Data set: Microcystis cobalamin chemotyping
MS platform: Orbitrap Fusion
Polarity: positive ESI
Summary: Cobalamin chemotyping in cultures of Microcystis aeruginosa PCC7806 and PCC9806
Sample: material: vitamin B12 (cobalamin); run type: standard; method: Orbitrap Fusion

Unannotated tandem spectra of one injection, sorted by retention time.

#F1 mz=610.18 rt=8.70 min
#Peak m/z  I
73.05  7
91.06  19
149.04  4
167.06  11
221.08  6
225.04  2
239.09  31
268.98  3
281.05  2
285.01  22
299.06  27
303.02  2
344.98  4
355.07  100
359.03  1
371.10  2
373.08  8
400.98  2
415.04  8
419.00  9
489.06  2
610.18  2

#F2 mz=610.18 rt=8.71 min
#Peak m/z  I
73.05  6
91.06  19
114.07  1
149.04  4
167.06  11
221.08  6
225.04  2
239.09  32
268.98  2
281.05  2
285.01  23
299.06  26
303.02  2
344.98  3
355.07  100
371.10  2
373.08  7
400.98  2
415.04  7
419.00  8
489.05  2
610.19  2

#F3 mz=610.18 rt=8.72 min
#Peak m/z  I
73.05  7
91.06  19
114.07  1
149.04  4
167.06  12
221.08  6
225.04  2
239.09  32
268.98  2
281.05  2
285.01  23
299.06  26
303.02  2
344.98  4
355.07  100
359.03  1
371.10  2
373.08  9
400.98  2
415.04  8
419.00  9
489.06  3
610.18  2

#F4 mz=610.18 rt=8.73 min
#Peak m/z  I
73.05  7
91.06  18
149.04  3
167.06  11
221.08  6
225.04  2
239.09  31
268.98  2
281.05  2
285.01  21
299.06  25
303.02  2
344.98  4
355.07  100
359.03  1
371.10  2
373.08  8
400.99  2
415.04  7
419.00  8
489.06  2
610.19  2

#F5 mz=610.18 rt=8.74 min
#Peak m/z  I
73.05  8
91.06  18
149.04  4
167.06  11
221.08  6
225.04  3
239.09  34
268.98  2
281.05  2
285.01  22
299.06  26
303.02  2
344.98  4
355.07  100
359.03  1
371.10  2
373.08  8
400.98  2
415.04  7
419.00  9
489.06  2
610.18  2

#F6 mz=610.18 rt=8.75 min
#Peak m/z  I
73.05  7
91.06  19
114.07  1
149.04  4
167.06  11
221.08  6
225.04  2
239.09  33
268.98  2
281.05  2
285.01  21
299.06  26
303.02  2
344.98  3
355.07  100
371.10  2
373.08  7
400.98  2
415.04  8
419.00  9
489.06  2
610.19  1

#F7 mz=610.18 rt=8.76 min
#Peak m/z  I
73.05  7
91.06  18
114.07  1
149.04  4
167.06  11
221.08  5
225.04  2
239.09  31
268.98  2
281.05  2
285.01  21
299.06  27
303.02  2
344.98  4
355.07  100
359.03  1
371.10  2
373.08  8
400.98  2
415.04  7
419.00  9
489.06  2
610.19  2

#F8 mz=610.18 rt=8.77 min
#Peak m/z  I
73.05  7
91.06  18
114.07  1
149.04  3
167.06  11
221.08  7
225.04  2
239.09  31
268.98  2
281.05  2
285.01  22
299.06  26
303.02  2
344.98  4
355.07  100
359.03  1
371.10  2
373.08  7
400.98  2
415.04  7
419.00  8
489.06  2
610.18  2

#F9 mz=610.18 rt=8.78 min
#Peak m/z  I
73.05  7
91.06  19
149.04  3
167.06  10
221.08  6
225.04  2
239.09  32
268.98  2
281.05  2
285.01  22
299.06  25
303.02  2
344.98  3
355.07  100
359.03  1
371.10  2
373.08  7
400.99  2
415.04  7
419.00  8
489.06  2
610.18  2

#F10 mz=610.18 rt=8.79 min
#Peak m/z  I
73.05  6
91.06  18
114.07  1
149.04  3
167.06  12
221.08  7
225.04  2
239.09  32
268.98  2
281.05  2
285.01  23
299.06  27
303.02  2
344.98  4
355.07  100
359.03  1
371.10  2
373.08  8
400.98  2
415.04  7
419.00  9
489.06  2
610.19  2

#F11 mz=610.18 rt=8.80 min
#Peak m/z  I
73.05  7
91.06  18
114.07  1
149.04  4
167.06  12
221.08  5
225.04  2
239.09  31
268.98  2
281.05  2
285.01  22
299.06  26
303.02  2
344.98  3
355.07  100
359.03  1
371.10  2
373.08  8
400.99  2
415.04  7
418.99  8
489.06  2
610.18  2

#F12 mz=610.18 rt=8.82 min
#Peak m/z  I
73.05  7
91.06  19
149.04  3
167.06  12
221.08  6
225.04  2
239.09  33
268.98  2
281.05  2
285.01  22
299.06  26
303.02  2
344.98  4
355.07  100
359.03  1
371.10  2
373.08  8
400.99  2
415.04  8
419.00  9
489.05  2
610.18  2

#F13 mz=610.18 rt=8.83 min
#Peak m/z  I
73.05  7
91.06  19
114.07  1
149.04  4
167.06  12
221.08  7
225.04  2
239.09  32
268.98  2
281.05  2
285.01  22
299.06  27
303.02  2
344.98  4
355.07  100
371.10  2
373.08  7
400.98  2
415.04  7
419.00  9
489.06  2
610.19  2

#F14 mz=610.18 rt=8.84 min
#Peak m/z  I
73.05  7
91.06  18
149.04  4
167.06  11
221.08  6
225.04  2
239.09  31
268.98  2
281.05  2
285.01  21
299.06  25
303.02  2
344.98  3
355.07  100
359.03  1
371.10  2
373.08  8
400.98  2
415.04  7
418.99  9
489.06  2
610.18  2

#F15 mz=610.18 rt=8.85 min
#Peak m/z  I
73.05  7
91.06  20
114.07  1
149.05  4
167.06  12
221.08  6
225.04  2
239.09  30
268.98  2
281.05  2
285.01  22
299.06  26
303.02  2
344.98  4
355.07  100
371.10  2
373.08  8
400.98  2
415.04  7
419.00  9
489.06  2
610.18  2

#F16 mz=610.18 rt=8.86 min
#Peak m/z  I
73.05  7
91.06  18
149.04  3
167.06  11
221.08  7
225.04  2
239.09  32
268.98  2
281.05  2
285.01  21
299.06  27
303.02  2
344.98  4
355.07  100
371.10  2
373.08  8
400.98  2
415.04  7
418.99  8
489.06  2
610.18  1

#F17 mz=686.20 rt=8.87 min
#Peak m/z  I
73.05  24
91.06  62
149.04  8
167.06  25
168.06  5
169.05  7
221.08  11
223.06  7
225.04  29
225.06  5
226.04  8
227.02  4
227.04  14
239.10  48
240.10  18
241.09  15
285.01  15
286.01  7
287.01  12
299.06  21
300.06  9
301.06  15
335.47  9
335.51  6
341.02  5
355.07  43
356.07  25
357.07  52
359.03  88
360.03  46
361.03  100
419.00  6
420.99  7
429.09  32
430.09  24
431.09  72

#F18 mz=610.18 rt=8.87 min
#Peak m/z  I
73.05  7
91.06  18
149.04  3
167.06  12
221.08  6
225.04  2
239.09  32
268.98  2
281.05  2
285.01  22
299.06  28
303.02  2
344.98  3
355.07  100
359.03  1
371.10  2
373.08  8
400.98  2
415.04  7
418.99  9
489.05  2
610.18  2

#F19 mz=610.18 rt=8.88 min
#Peak m/z  I
73.05  7
91.06  19
149.04  3
167.06  12
221.08  6
225.04  3
239.09  32
268.98  2
281.05  2
285.01  21
299.06  26
303.02  1
344.98  4
355.07  100
359.03  1
371.10  3
373.08  8
400.98  2
415.04  6
419.00  9
489.06  2
610.18  2

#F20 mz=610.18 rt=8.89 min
#Peak m/z  I
73.05  8
91.06  17
149.04  4
167.06  12
221.08  6
225.04  2
239.09  31
268.98  2
281.05  2
285.01  23
299.06  28
303.02  2
344.98  4
355.07  100
371.10  2
373.08  8
400.98  2
415.04  7
419.00  9
489.06  2
610.19  2

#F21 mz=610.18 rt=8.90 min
#Peak m/z  I
73.05  6
91.06  18
149.04  3
167.06  11
221.08  6
225.04  2
239.09  29
268.98  2
281.05  2
285.01  21
299.06  25
303.02  2
344.98  4
355.07  100
371.10  2
373.08  8
400.99  2
415.04  7
418.99  8
489.05  2
610.18  2

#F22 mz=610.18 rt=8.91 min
#Peak m/z  I
73.05  7
91.06  18
149.04  3
167.06  11
221.08  5
225.04  2
239.09  31
268.98  2
281.05  2
285.01  21
299.06  26
303.02  2
344.98  4
355.07  100
371.10  2
373.08  8
400.98  2
415.04  7
419.00  9
489.06  2
610.18  2

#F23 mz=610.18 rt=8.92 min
#Peak m/z  I
73.05  7
91.06  19
149.04  3
167.06  11
221.08  6
225.04  2
239.09  34
268.98  2
281.05  2
285.01  22
299.06  28
303.02  2
344.98  4
355.07  100
359.03  2
371.10  2
373.08  7
400.98  2
415.04  7
418.99  8
489.06  2
610.18  2

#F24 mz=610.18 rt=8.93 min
#Peak m/z  I
73.05  7
91.06  18
114.07  1
149.04  4
167.06  13
221.08  7
225.04  2
239.09  33
268.98  2
281.05  2
285.01  23
299.06  26
303.02  1
344.98  4
355.07  100
359.03  1
371.10  3
373.08  8
400.98  2
415.04  7
419.00  9
489.05  2
610.18  2

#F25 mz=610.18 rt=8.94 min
#Peak m/z  I
73.05  8
91.06  19
149.04  4
167.06  12
221.08  6
225.04  2
239.09  32
268.98  2
281.05  2
285.01  21
299.06  26
303.02  1
335.48  1
344.98  4
355.07  100
359.03  1
371.10  2
373.08  8
400.98  2
415.04  7
419.00  10
489.05  3
610.18  2

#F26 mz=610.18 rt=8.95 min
#Peak m/z  I
73.05  8
91.06  19
149.04  3
167.06  12
221.08  7
225.04  2
239.09  32
268.98  2
281.05  1
285.01  24
299.06  25
303.02  2
344.98  4
355.07  100
371.10  3
373.08  8
400.98  2
415.04  7
419.00  9
489.06  2
610.19  2

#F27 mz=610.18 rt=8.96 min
#Peak m/z  I
73.05  7
91.06  18
149.04  3
167.06  11
221.08  6
225.04  2
239.09  31
268.98  2
281.05  2
285.01  21
299.06  27
303.02  2
344.98  4
355.07  100
371.10  2
373.08  8
400.98  2
415.04  7
419.00  9
489.06  2
610.19  2

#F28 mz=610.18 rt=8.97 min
#Peak m/z  I
73.05  7
91.06  19
149.04  4
167.06  12
221.08  6
225.04  2
239.09  33
268.98  2
281.05  2
285.01  21
299.06  26
303.02  2
344.98  4
355.07  100
359.03  1
371.10  2
373.08  9
400.99  2
415.04  7
419.00  9
489.05  2
610.18  2

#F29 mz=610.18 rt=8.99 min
#Peak m/z  I
73.05  7
91.06  18
114.07  1
149.04  3
167.06  11
221.08  6
225.04  2
239.09  30
268.98  2
281.05  3
285.01  23
299.06  27
303.02  2
344.98  4
355.07  100
359.03  1
371.10  2
373.08  9
400.99  2
415.04  7
419.00  10
489.05  2
610.18  2

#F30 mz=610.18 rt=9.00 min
#Peak m/z  I
73.05  6
91.06  19
149.04  3
167.06  11
221.08  5
225.04  2
239.09  31
268.98  2
281.05  2
285.01  21
299.06  25
303.02  2
344.98  4
355.07  100
359.03  1
371.10  2
373.08  8
400.98  2
415.04  7
418.99  9
489.05  3
610.18  3

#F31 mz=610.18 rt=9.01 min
#Peak m/z  I
73.05  7
91.06  19
149.04  3
167.06  12
221.08  6
225.04  2
239.09  32
268.98  2
281.05  2
285.01  23
299.06  27
303.02  2
344.98  4
355.07  100
359.03  1
371.10  2
373.08  8
400.98  2
415.04  8
419.00  9
489.06  3
610.18  2

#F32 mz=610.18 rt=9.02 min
#Peak m/z  I
73.05  7
91.06  19
149.04  4
167.06  12
221.08  7
225.04  2
239.09  33
268.98  2
281.05  2
285.01  20
299.06  26
303.02  2
335.49  1
344.98  4
355.07  100
359.03  1
371.10  2
373.08  8
400.98  2
415.04  7
419.00  8
489.06  2
610.19  2

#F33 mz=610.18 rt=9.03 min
#Peak m/z  I
73.05  7
91.06  20
149.04  4
167.06  11
221.08  7
225.04  2
239.09  33
268.98  2
281.05  2
285.01  22
299.06  28
303.02  2
344.98  4
355.07  100
359.03  1
371.10  3
373.08  8
400.98  2
415.04  8
419.00  8
489.06  2
610.19  2

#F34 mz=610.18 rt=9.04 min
#Peak m/z  I
73.05  7
91.06  20
149.05  4
167.06  12
221.08  6
225.04  2
239.09  33
268.98  2
281.05  2
285.01  23
299.06  27
303.02  2
335.49  1
344.98  4
355.07  100
359.03  1
371.10  2
373.08  8
400.98  2
415.04  6
418.99  9
489.05  2
610.18  2

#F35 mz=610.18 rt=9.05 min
#Peak m/z  I
73.05  6
91.06  20
149.04  3
167.06  12
221.08  6
225.04  2
239.09  32
268.98  2
281.05  2
285.01  23
299.06  27
303.02  2
344.98  3
355.07  100
371.10  2
373.08  8
400.98  2
415.04  7
419.00  9
489.06  2
610.18  2

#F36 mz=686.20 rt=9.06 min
#Peak m/z  I
73.05  23
91.06  65
149.05  14
167.06  25
169.05  5
221.08  9
223.06  8
225.04  27
226.04  9
227.02  6
227.04  6
239.09  48
240.10  18
241.09  19
285.01  15
286.01  9
287.01  11
299.06  22
300.06  13
301.06  13
335.50  12
341.02  5
355.07  53
356.07  27
357.07  46
359.03  98
360.03  48
361.03  100
373.08  5
419.00  5
420.99  8
429.09  36
430.09  26
431.09  80
491.05  5
686.20  5

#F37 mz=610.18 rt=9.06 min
#Peak m/z  I
73.05  7
91.06  19
149.04  3
167.06  12
221.08  6
225.04  2
239.09  32
268.98  1
281.05  2
285.01  23
299.06  26
303.02  2
335.50  1
344.98  4
355.07  100
359.03  1
371.10  2
373.08  8
400.99  2
415.04  7
419.00  8
489.06  2
610.18  2

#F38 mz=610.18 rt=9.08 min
#Peak m/z  I
73.05  7
91.06  18
149.04  3
167.06  12
221.08  6
225.04  2
239.09  32
268.98  2
281.05  2
285.01  22
299.06  25
303.02  2
344.98  4
355.07  100
359.03  1
371.10  2
373.08  9
400.98  2
415.04  7
419.00  9
489.06  2
610.18  2

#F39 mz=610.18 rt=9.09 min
#Peak m/z  I
73.05  7
91.06  18
149.04  3
167.06  11
221.08  7
225.04  2
239.09  32
268.98  2
281.05  2
285.01  23
299.06  25
303.02  2
344.98  4
355.07  100
359.03  1
371.10  2
373.08  7
400.98  2
415.04  8
419.00  8
489.06  2
610.19  2

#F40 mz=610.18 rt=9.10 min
#Peak m/z  I
73.05  7
91.06  18
149.04  4
167.06  11
221.08  5
225.04  2
239.09  32
268.98  2
281.05  2
285.01  22
299.06  27
303.02  2
335.48  1
344.98  3
355.07  100
371.10  3
373.08  9
400.98  2
415.04  8
419.00  8
489.05  2
610.18  2
